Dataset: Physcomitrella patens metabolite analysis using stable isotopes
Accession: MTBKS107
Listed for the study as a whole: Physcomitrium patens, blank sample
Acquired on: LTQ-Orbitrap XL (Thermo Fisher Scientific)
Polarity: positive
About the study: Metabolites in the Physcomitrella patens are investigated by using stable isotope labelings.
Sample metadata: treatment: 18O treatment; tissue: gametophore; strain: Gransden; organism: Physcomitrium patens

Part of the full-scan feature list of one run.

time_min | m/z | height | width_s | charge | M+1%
51.69 | 1000.659 | 4.6e4 | 32 | 1 | 50
51.69 | 623.445 | 4.3e4 | 12 | 1 | 37
51.69 | 623.434 | 4.0e4 | 14 | - | -
51.69 | 622.435 | 3.4e4 | 14 | - | -
51.69 | 620.431 | 3.1e4 | 12 | - | -
51.69 | 336.311 | 2.6e4 | 12 | - | -
51.69 | 585.420 | 2.2e4 | 50 | - | -
51.69 | 1207.865 | 2.0e4 | 24 | 1 | 78
51.73 | 614.485 | 1.1e5 | 47 | 1 | 35
51.73 | 484.258 | 4.0e4 | 29 | 1 | 31
51.73 | 352.322 | 3.1e4 | 27 | - | -
51.73 | 605.433 | 2.1e4 | 10 | - | -
51.77 | 702.537 | 7.6e4 | 47 | 1 | 33
51.77 | 630.510 | 5.4e4 | 29 | 1 | 49
51.77 | 1192.848 | 2.9e4 | 12 | 1 | 75
51.77 | 1014.675 | 2.8e4 | 32 | 1 | 63
51.81 | 592.550 | 6.6e4 | 14 | 1 | 32
51.81 | 263.237 | 6.2e4 | 14 | 1 | 21
51.81 | 284.295 | 3.2e4 | 24 | - | -
51.81 | 245.227 | 2.2e4 | 10 | - | -
51.85 | 646.523 | 3.0e4 | 32 | - | -
51.89 | 645.520 | 3.6e4 | 30 | - | -
51.89 | 850.624 | 3.5e4 | 27 | - | -
51.89 | 851.628 | 3.3e4 | 32 | 1 | 81
51.89 | 338.285 | 2.3e4 | 22 | - | -
51.93 | 570.459 | 1.2e5 | 70 | 1 | 36
51.93 | 407.280 | 6.1e4 | 15 | 1 | 21
51.93 | 452.338 | 5.9e4 | 15 | 1 | 28
51.93 | 438.322 | 4.2e4 | 15 | - | -
51.93 | 336.262 | 3.7e4 | 32 | - | -
51.93 | 849.621 | 3.3e4 | 35 | - | -
51.93 | 424.307 | 2.9e4 | 13 | - | -
51.93 | 468.333 | 2.5e4 | 15 | - | -
51.93 | 807.573 | 2.3e4 | 27 | 1 | 62
51.93 | 836.608 | 2.2e4 | 17 | - | -
51.93 | 647.527 | 2.1e4 | 40 | 1 | 67
51.97 | 644.517 | 4.5e4 | 30 | - | -
51.97 | 698.501 | 3.8e4 | 35 | 1 | 46
51.97 | 658.527 | 2.8e4 | 30 | 1 | 47
51.97 | 423.275 | 2.2e4 | 15 | - | -
51.97 | 805.566 | 2.2e4 | 27 | - | -
51.97 | 832.627 | 2.0e4 | 25 | 1 | 48
52.02 | 623.433 | 3.7e4 | 20 | - | -
52.02 | 600.420 | 2.6e4 | 43 | - | -
52.02 | 806.570 | 2.3e4 | 30 | - | -
52.02 | 636.579 | 2.3e4 | 146 | - | -
52.06 | 874.569 | 3.4e4 | 13 | 1 | 35
52.06 | 670.469 | 3.3e4 | 37 | 1 | 49
52.06 | 399.395 | 2.4e4 | 15 | - | -
52.06 | 758.580 | 2.3e4 | 151 | 1 | 49
52.06 | 829.585 | 2.0e4 | 33 | 1 | 62
52.10 | 375.269 | 1.6e5 | 15 | 1 | 28
52.10 | 619.425 | 8.1e4 | 23 | - | -
52.10 | 621.429 | 7.5e4 | 20 | - | -
52.10 | 705.211 | 6.5e4 | 241 | - | -
52.10 | 617.421 | 5.9e4 | 23 | 1 | 48
52.10 | 667.531 | 5.6e4 | 30 | 1 | 52
52.10 | 752.496 | 3.2e4 | 13 | 1 | 51
52.10 | 605.434 | 2.2e4 | 18 | - | -
52.14 | 601.427 | 1.5e5 | 30 | 1 | 44
52.14 | 526.433 | 1.1e5 | 75 | - | -
52.14 | 853.249 | 9.9e4 | 164 | - | -
52.14 | 744.564 | 7.0e4 | 38 | 1 | 57
52.14 | 620.434 | 6.1e4 | 18 | - | -
52.14 | 622.438 | 5.7e4 | 20 | - | -
52.14 | 672.542 | 4.5e4 | 37 | 1 | 44
52.14 | 624.443 | 2.9e4 | 15 | - | -
52.14 | 874.642 | 2.8e4 | 45 | - | -
52.14 | 505.409 | 2.4e4 | 23 | - | -
52.14 | 506.413 | 2.2e4 | 20 | - | -
52.14 | 700.574 | 2.2e4 | 97 | 1 | 34
52.14 | 667.609 | 2.0e4 | 32 | - | -
52.27 | 444.406 | 7.4e4 | 55 | - | -
52.31 | 393.280 | 8.8e4 | 12 | 1 | 31
52.31 | 395.284 | 4.4e4 | 12 | - | -
52.31 | 785.622 | 2.1e4 | 45 | - | -
52.35 | 482.407 | 9.4e4 | 73 | 1 | 29
52.39 | 427.380 | 1.3e5 | 50 | 1 | 26
52.39 | 754.548 | 8.9e4 | 35 | - | -
52.39 | 753.544 | 7.5e4 | 35 | - | -
52.39 | 280.264 | 5.0e4 | 15 | 1 | 18
52.39 | 339.282 | 4.0e4 | 32 | - | -
52.39 | 600.522 | 2.8e4 | 35 | - | -
52.39 | 576.491 | 2.8e4 | 32 | - | -
52.39 | 445.410 | 2.2e4 | 50 | - | -
52.39 | 735.534 | 2.1e4 | 32 | - | -
52.44 | 435.396 | 1.2e5 | 15 | 1 | 34
52.44 | 596.508 | 8.8e4 | 32 | 1 | 60
52.44 | 755.552 | 8.4e4 | 35 | - | -
52.44 | 756.555 | 6.7e4 | 35 | 1 | 68
52.44 | 778.537 | 5.2e4 | 48 | 1 | 76
52.44 | 498.465 | 4.6e4 | 15 | 1 | 28
52.44 | 782.612 | 4.2e4 | 45 | 1 | 75
52.44 | 574.484 | 4.0e4 | 35 | - | -
52.44 | 774.524 | 3.9e4 | 53 | - | -
52.44 | 527.437 | 3.4e4 | 45 | - | -
52.44 | 837.613 | 3.1e4 | 32 | - | -
52.44 | 737.541 | 2.7e4 | 35 | 1 | 73
52.44 | 571.474 | 2.3e4 | 25 | - | -
52.44 | 855.632 | 2.0e4 | 32 | - | -
52.48 | 785.590 | 1.6e5 | 35 | - | -
52.48 | 786.594 | 1.5e5 | 35 | - | -
52.48 | 787.597 | 1.4e5 | 35 | 1 | 73
52.48 | 595.505 | 1.3e5 | 35 | - | -
52.48 | 796.596 | 1.2e5 | 32 | - | -
52.48 | 472.438 | 8.5e4 | 58 | 1 | 27
52.48 | 775.526 | 5.7e4 | 43 | - | -
52.48 | 672.528 | 5.0e4 | 27 | 1 | 39
52.48 | 598.515 | 3.9e4 | 32 | 1 | 60
52.48 | 791.611 | 3.2e4 | 38 | 1 | 67
52.48 | 792.504 | 3.1e4 | 35 | - | -
52.48 | 736.538 | 3.0e4 | 30 | - | -
52.48 | 791.500 | 2.7e4 | 35 | - | -
52.48 | 310.247 | 2.6e4 | 38 | - | -
52.48 | 836.611 | 2.6e4 | 35 | - | -
52.48 | 340.285 | 2.3e4 | 35 | - | -
52.48 | 694.621 | 2.3e4 | 169 | - | -
52.48 | 808.637 | 2.3e4 | 32 | 1 | 67
52.48 | 794.511 | 2.3e4 | 43 | - | -
52.48 | 311.250 | 2.2e4 | 35 | - | -
52.52 | 784.586 | 1.4e5 | 32 | - | -
52.52 | 450.323 | 1.2e5 | 12 | 1 | 23
52.52 | 783.584 | 1.1e5 | 35 | - | -
52.52 | 782.581 | 6.5e4 | 35 | - | -
52.52 | 573.481 | 4.3e4 | 32 | - | -
52.52 | 422.292 | 4.1e4 | 15 | - | -
52.52 | 841.615 | 4.1e4 | 35 | - | -
52.52 | 838.619 | 3.8e4 | 30 | 1 | 82
52.52 | 843.623 | 3.8e4 | 32 | 1 | 77
52.52 | 338.278 | 3.7e4 | 40 | - | -
52.52 | 405.265 | 3.3e4 | 12 | - | -
52.52 | 575.488 | 3.3e4 | 35 | - | -
52.52 | 436.308 | 2.9e4 | 15 | - | -
52.52 | 790.498 | 2.6e4 | 43 | - | -
52.56 | 842.619 | 4.1e4 | 35 | - | -
52.60 | 793.508 | 3.3e4 | 43 | - | -
52.60 | 856.636 | 2.5e4 | 30 | 1 | 70
52.60 | 839.607 | 2.4e4 | 32 | - | -
52.60 | 795.515 | 2.2e4 | 38 | 1 | 70
52.64 | 776.530 | 6.3e4 | 48 | - | -
52.64 | 790.607 | 4.8e4 | 35 | - | -
52.64 | 452.339 | 2.4e4 | 18 | - | -
52.64 | 773.521 | 2.3e4 | 50 | - | -
52.69 | 777.533 | 5.7e4 | 53 | - | -
52.81 | 458.422 | 3.2e4 | 66 | 1 | 29
52.85 | 777.554 | 7.6e4 | 23 | 1 | 54
52.85 | 730.246 | 6.7e4 | 295 | - | -
52.85 | 879.285 | 5.8e4 | 174 | 1 | 67
52.85 | 1029.323 | 3.3e4 | 54 | - | -
52.85 | 759.543 | 2.2e4 | 18 | 1 | 59
52.90 | 1026.677 | 5.3e4 | 23 | 1 | 56
52.90 | 805.266 | 4.1e4 | 233 | 1 | 72
52.90 | 1040.692 | 3.5e4 | 20 | 1 | 48
52.90 | 971.653 | 3.5e4 | 28 | 1 | 28
52.94 | 438.380 | 6.6e4 | 78 | 1 | 27
52.94 | 604.429 | 4.6e4 | 39 | - | -
52.94 | 977.564 | 4.1e4 | 31 | 1 | 52
52.94 | 939.608 | 3.8e4 | 20 | 1 | 54
52.94 | 854.249 | 3.7e4 | 56 | - | -
52.94 | 1175.364 | 2.8e4 | 56 | 1 | 90
52.98 | 600.421 | 5.8e4 | 36 | - | -
52.98 | 1009.661 | 4.9e4 | 23 | 1 | 61
52.98 | 717.232 | 3.5e4 | 54 | - | -
52.98 | 606.433 | 2.6e4 | 33 | - | -
52.98 | 422.386 | 2.2e4 | 73 | - | -
53.02 | 984.666 | 8.5e4 | 44 | 1 | 59
53.02 | 970.650 | 5.6e4 | 28 | - | -
53.02 | 602.425 | 4.0e4 | 36 | - | -
53.02 | 604.408 | 2.0e4 | 18 | - | -
53.07 | 1100.344 | 6.2e4 | 56 | - | -
53.07 | 1174.363 | 3.2e4 | 56 | - | -
53.07 | 881.282 | 2.3e4 | 151 | - | -
53.11 | 418.288 | 7.4e4 | 16 | 1 | 24
53.11 | 798.616 | 3.4e4 | 38 | - | -
53.11 | 435.291 | 2.5e4 | 16 | - | -
53.15 | 397.380 | 9.3e4 | 21 | 1 | 30
53.15 | 383.365 | 4.9e4 | 21 | 1 | 22
53.15 | 601.416 | 4.5e4 | 44 | - | -
53.15 | 394.354 | 4.3e4 | 76 | 1 | 19
53.15 | 623.435 | 3.4e4 | 26 | - | -
53.15 | 335.296 | 2.7e4 | 18 | - | -
53.15 | 374.304 | 2.5e4 | 18 | - | -
53.19 | 619.427 | 7.0e4 | 28 | 1 | 33
53.19 | 603.420 | 3.4e4 | 41 | - | -
53.19 | 622.435 | 2.1e4 | 26 | - | -
53.24 | 491.459 | 1.1e5 | 21 | 1 | 30
53.24 | 436.344 | 9.0e4 | 21 | 1 | 30
53.24 | 954.303 | 6.9e4 | 54 | - | -
53.24 | 775.537 | 6.7e4 | 29 | 1 | 52
53.24 | 1221.351 | 4.8e4 | 54 | - | -
53.24 | 792.445 | 4.6e4 | 51 | 1 | 54
53.24 | 617.422 | 3.8e4 | 31 | 1 | 45
53.24 | 803.547 | 3.3e4 | 16 | 1 | 67
53.24 | 149.024 | 2.9e4 | 23 | - | -
53.24 | 811.598 | 2.5e4 | 16 | 1 | 55
53.24 | 882.674 | 2.5e4 | 46 | - | -
53.24 | 540.512 | 2.5e4 | 18 | - | -
53.24 | 627.379 | 2.0e4 | 187 | - | -
53.24 | 799.619 | 2.0e4 | 28 | - | -
53.28 | 1073.313 | 1.6e5 | 54 | 1 | 81
53.28 | 846.613 | 1.3e5 | 26 | 1 | 54
53.28 | 1012.309 | 9.0e4 | 46 | - | -
53.28 | 366.375 | 6.2e4 | 31 | 1 | 25
53.28 | 961.661 | 5.6e4 | 26 | 1 | 95
53.28 | 413.268 | 5.5e4 | 18 | 1 | 29
53.28 | 784.598 | 4.5e4 | 39 | 1 | 48
53.28 | 960.658 | 4.4e4 | 26 | - | -
53.28 | 959.657 | 4.3e4 | 21 | - | -
53.28 | 1160.347 | 3.4e4 | 46 | - | -
53.28 | 422.328 | 3.2e4 | 23 | - | -
53.28 | 1223.349 | 3.0e4 | 49 | - | -
53.28 | 554.528 | 2.6e4 | 26 | - | -
53.28 | 807.584 | 2.6e4 | 26 | - | -
53.28 | 1163.346 | 2.3e4 | 41 | - | -
53.28 | 1294.370 | 2.0e4 | 59 | - | -
53.33 | 952.305 | 1.3e5 | 51 | - | -
53.33 | 939.290 | 1.2e5 | 46 | - | -
53.33 | 1147.332 | 9.0e4 | 54 | - | -
53.33 | 941.287 | 5.1e4 | 44 | 1 | 45
53.33 | 982.635 | 4.5e4 | 23 | 1 | 52
53.33 | 1076.309 | 4.2e4 | 51 | - | -
53.33 | 792.248 | 3.4e4 | 51 | - | -
53.33 | 1150.329 | 3.4e4 | 51 | 1 | 44
53.33 | 606.569 | 3.4e4 | 56 | - | -
53.33 | 760.581 | 3.0e4 | 18 | 1 | 35
53.33 | 422.292 | 2.1e4 | 21 | - | -
53.37 | 450.323 | 7.7e4 | 18 | 1 | 25
53.37 | 436.308 | 2.9e4 | 21 | - | -
53.37 | 929.268 | 2.6e4 | 51 | - | -
53.46 | 1146.332 | 9.9e4 | 54 | - | -
53.46 | 505.391 | 9.2e4 | 10 | 1 | 35
53.46 | 664.466 | 9.1e4 | 13 | 1 | 38
53.46 | 1026.324 | 8.5e4 | 59 | 1 | 76
53.46 | 716.232 | 7.5e4 | 54 | - | -
53.46 | 518.378 | 7.5e4 | 16 | 1 | 35
53.46 | 667.445 | 6.4e4 | 10 | 1 | 39
53.46 | 1101.344 | 5.4e4 | 59 | - | -
53.46 | 707.437 | 4.5e4 | 10 | - | -
53.46 | 716.497 | 4.5e4 | 10 | 1 | 32
53.46 | 504.362 | 3.4e4 | 16 | 1 | 40
53.46 | 1162.346 | 3.1e4 | 51 | - | -
53.46 | 685.455 | 3.0e4 | 10 | - | -
53.46 | 473.320 | 2.8e4 | 16 | - | -
53.46 | 730.514 | 2.7e4 | 13 | - | -
53.46 | 490.347 | 2.7e4 | 16 | - | -
53.46 | 718.228 | 2.5e4 | 54 | - | -
53.50 | 938.290 | 1.6e5 | 46 | - | -
53.50 | 864.270 | 1.1e5 | 51 | 1 | 72
53.50 | 953.306 | 1.0e5 | 51 | - | -
53.50 | 790.251 | 9.7e4 | 49 | 1 | 57
53.50 | 1148.330 | 9.6e4 | 54 | 1 | 62
53.50 | 940.287 | 9.5e4 | 44 | - | -
53.50 | 878.285 | 8.7e4 | 161 | - | -
53.50 | 1013.309 | 8.3e4 | 46 | 1 | 66
53.50 | 1075.310 | 7.9e4 | 59 | - | -
53.50 | 804.265 | 7.5e4 | 223 | - | -
53.50 | 779.232 | 7.4e4 | 59 | - | -
53.50 | 1086.328 | 6.2e4 | 49 | 1 | 106
53.50 | 825.632 | 6.1e4 | 10 | - | -
53.50 | 728.497 | 5.6e4 | 8 | - | -
53.50 | 956.693 | 5.3e4 | 49 | - | -
53.50 | 716.555 | 4.7e4 | 10 | - | -
53.50 | 955.303 | 4.3e4 | 51 | 1 | 38
53.50 | 1222.350 | 4.3e4 | 54 | - | -
53.50 | 1220.350 | 4.2e4 | 51 | - | -
53.50 | 779.571 | 4.1e4 | 10 | - | -
53.50 | 718.426 | 3.9e4 | 51 | - | -
53.50 | 986.673 | 3.5e4 | 34 | 1 | 89
53.50 | 818.530 | 3.3e4 | 8 | - | -
53.50 | 780.225 | 3.3e4 | 103 | - | -
53.50 | 1188.767 | 3.1e4 | 8 | - | -
53.50 | 1103.342 | 2.9e4 | 49 | - | -
53.50 | 788.591 | 2.9e4 | 39 | - | -
53.50 | 866.464 | 2.5e4 | 54 | - | -
53.50 | 725.524 | 2.4e4 | 10 | - | -
53.50 | 948.666 | 2.4e4 | 23 | - | -
53.50 | 1077.308 | 2.2e4 | 56 | - | -
53.50 | 714.591 | 2.1e4 | 21 | - | -
53.50 | 1224.349 | 2.1e4 | 46 | - | -
53.54 | 611.282 | 7.7e4 | 10 | - | -
53.63 | 938.279 | 1.3e5 | 63 | 1 | 78
53.63 | 927.261 | 1.2e5 | 63 | 1 | 44
53.63 | 770.572 | 1.2e5 | 15 | - | -
53.63 | 952.295 | 1.1e5 | 63 | 1 | 72
53.63 | 865.263 | 7.1e4 | 105 | - | -
53.63 | 730.240 | 6.6e4 | 54 | 1 | 43
53.63 | 1027.316 | 6.5e4 | 108 | 1 | 74
53.63 | 450.318 | 5.5e4 | 28 | 1 | 40
53.63 | 808.588 | 5.2e4 | 48 | - | -
53.63 | 629.190 | 5.1e4 | 60 | - | -
53.63 | 958.629 | 4.9e4 | 10 | - | -
53.63 | 817.517 | 4.3e4 | 23 | - | -
53.63 | 615.493 | 4.1e4 | 13 | - | -
53.63 | 792.438 | 4.0e4 | 110 | - | -
53.63 | 956.685 | 3.9e4 | 108 | - | -
53.63 | 780.565 | 3.0e4 | 15 | - | -
53.63 | 806.255 | 2.9e4 | 56 | - | -
53.63 | 984.655 | 2.9e4 | 13 | - | -
53.63 | 847.606 | 2.6e4 | 8 | - | -
53.63 | 482.402 | 2.3e4 | 78 | - | -
53.63 | 436.302 | 2.3e4 | 28 | - | -
53.63 | 526.429 | 2.3e4 | 101 | - | -
53.63 | 948.655 | 2.2e4 | 10 | - | -
53.63 | 422.287 | 2.2e4 | 10 | - | -
53.63 | 548.522 | 2.1e4 | 103 | - | -
53.67 | 704.205 | 1.4e5 | 58 | - | -
53.67 | 853.244 | 7.9e4 | 108 | - | -
53.67 | 779.224 | 6.5e4 | 63 | 3 | 77
53.67 | 849.614 | 5.8e4 | 23 | 1 | 55
53.67 | 866.628 | 5.5e4 | 20 | 1 | 55
53.67 | 1100.334 | 5.0e4 | 105 | - | -
53.67 | 1175.353 | 2.9e4 | 105 | - | -
53.67 | 880.644 | 2.7e4 | 18 | 1 | 53
53.67 | 1103.332 | 2.6e4 | 105 | - | -
53.67 | 1188.753 | 2.4e4 | 18 | 1 | 78
53.67 | 863.629 | 2.4e4 | 18 | 1 | 67
53.67 | 642.206 | 2.4e4 | 32 | - | -
53.67 | 614.480 | 2.1e4 | 60 | - | -
53.67 | 599.498 | 2.1e4 | 20 | 1 | 46
53.71 | 610.278 | 7.1e4 | 15 | - | -
53.71 | 878.278 | 7.1e4 | 108 | 1 | 76
53.71 | 672.521 | 5.0e4 | 20 | 1 | 47
53.71 | 584.419 | 4.9e4 | 28 | 1 | 33
53.71 | 606.564 | 4.0e4 | 110 | 1 | 33
53.71 | 438.376 | 2.5e4 | 36 | - | -
53.71 | 990.615 | 2.3e4 | 28 | 1 | 40
53.71 | 570.455 | 2.2e4 | 116 | - | -
53.71 | 948.582 | 2.0e4 | 13 | - | -
53.75 | 1090.696 | 3.8e4 | 25 | 1 | 62
53.75 | 741.191 | 2.6e4 | 83 | 1 | 48
53.75 | 667.172 | 2.1e4 | 86 | - | -
53.80 | 361.271 | 7.2e4 | 25 | 1 | 25
53.80 | 728.489 | 3.7e4 | 20 | - | -
53.80 | 607.287 | 2.7e4 | 23 | 1 | 56
53.80 | 1013.601 | 2.3e4 | 38 | - | -
53.84 | 827.560 | 8.7e4 | 25 | 1 | 47
53.84 | 1076.680 | 6.7e4 | 25 | 1 | 57
53.84 | 1020.654 | 6.1e4 | 32 | 1 | 49
53.84 | 1034.670 | 6.1e4 | 30 | 1 | 56
53.84 | 1059.665 | 4.7e4 | 25 | 1 | 79
53.84 | 989.612 | 4.3e4 | 23 | - | -
53.84 | 1027.568 | 3.3e4 | 36 | 1 | 76
53.84 | 1073.680 | 2.5e4 | 23 | 1 | 70
53.84 | 809.550 | 2.5e4 | 23 | 1 | 46
53.84 | 703.503 | 2.3e4 | 20 | 2 | 66
53.88 | 628.495 | 5.1e4 | 22 | 1 | 28
53.88 | 936.676 | 2.4e4 | 13 | - | -
53.92 | 1011.594 | 1.3e5 | 38 | 1 | 56
53.97 | 554.172 | 1.3e5 | 20 | 1 | 26
53.97 | 790.243 | 9.5e4 | 56 | - | -
53.97 | 1026.315 | 7.2e4 | 108 | - | -
53.97 | 804.258 | 6.9e4 | 58 | 1 | 62
53.97 | 809.591 | 3.7e4 | 48 | - | -
53.97 | 854.242 | 3.3e4 | 108 | - | -
53.97 | 1176.351 | 2.4e4 | 105 | - | -
53.97 | 519.135 | 2.2e4 | 32 | - | -
53.97 | 813.604 | 2.2e4 | 28 | 1 | 69
54.01 | 371.099 | 9.3e4 | 54 | 1 | 31
54.01 | 792.239 | 3.7e4 | 68 | - | -
54.01 | 619.508 | 2.7e4 | 25 | - | -
54.01 | 616.497 | 2.1e4 | 43 | - | -
54.01 | 620.511 | 2.1e4 | 21 | - | -
54.01 | 816.614 | 2.0e4 | 56 | - | -
54.08 | 795.576 | 1.4e5 | 28 | 1 | 58
54.08 | 802.599 | 1.1e5 | 28 | 1 | 62
54.08 | 794.572 | 7.8e4 | 25 | - | -
54.08 | 584.469 | 5.9e4 | 20 | 1 | 25
54.08 | 681.490 | 3.2e4 | 18 | 2 | 69
54.08 | 892.650 | 2.8e4 | 13 | 1 | 51
54.08 | 663.410 | 2.5e4 | 13 | 1 | 47
54.08 | 804.544 | 2.2e4 | 25 | - | -
54.12 | 617.405 | 1.1e5 | 15 | - | -
54.12 | 619.410 | 9.8e4 | 13 | 1 | 46
54.12 | 730.563 | 5.8e4 | 28 | 1 | 40
54.12 | 565.400 | 3.8e4 | 15 | 1 | 41
54.12 | 1223.339 | 2.6e4 | 108 | - | -
54.15 | 1002.280 | 4.4e4 | 108 | - | -
54.15 | 1221.340 | 4.2e4 | 108 | - | -
54.15 | 445.117 | 3.4e4 | 63 | - | -
54.15 | 642.527 | 2.7e4 | 93 | - | -
54.15 | 803.539 | 2.4e4 | 25 | - | -
54.19 | 718.420 | 3.5e4 | 105 | - | -
54.19 | 754.541 | 2.5e4 | 22 | 1 | 57
54.19 | 670.557 | 2.3e4 | 93 | - | -
54.19 | 918.610 | 2.1e4 | 26 | 1 | 58
54.22 | 745.482 | 4.2e4 | 18 | 1 | 48
54.22 | 768.557 | 3.1e4 | 18 | - | -
54.22 | 561.448 | 2.4e4 | 18 | - | -
54.26 | 982.641 | 1.5e5 | 20 | 1 | 62
54.26 | 686.552 | 4.3e4 | 63 | - | -
54.26 | 961.581 | 3.1e4 | 18 | 1 | 61
54.26 | 784.589 | 3.0e4 | 30 | 1 | 45
54.26 | 848.625 | 2.5e4 | 14 | - | -
54.26 | 718.221 | 2.3e4 | 58 | - | -
54.26 | 401.282 | 2.2e4 | 33 | - | -
54.30 | 852.244 | 1.6e5 | 108 | - | -
54.30 | 716.225 | 7.1e4 | 96 | - | -
54.30 | 540.444 | 5.8e4 | 22 | 1 | 32
54.30 | 705.205 | 4.8e4 | 63 | - | -
54.30 | 352.319 | 4.3e4 | 26 | - | -
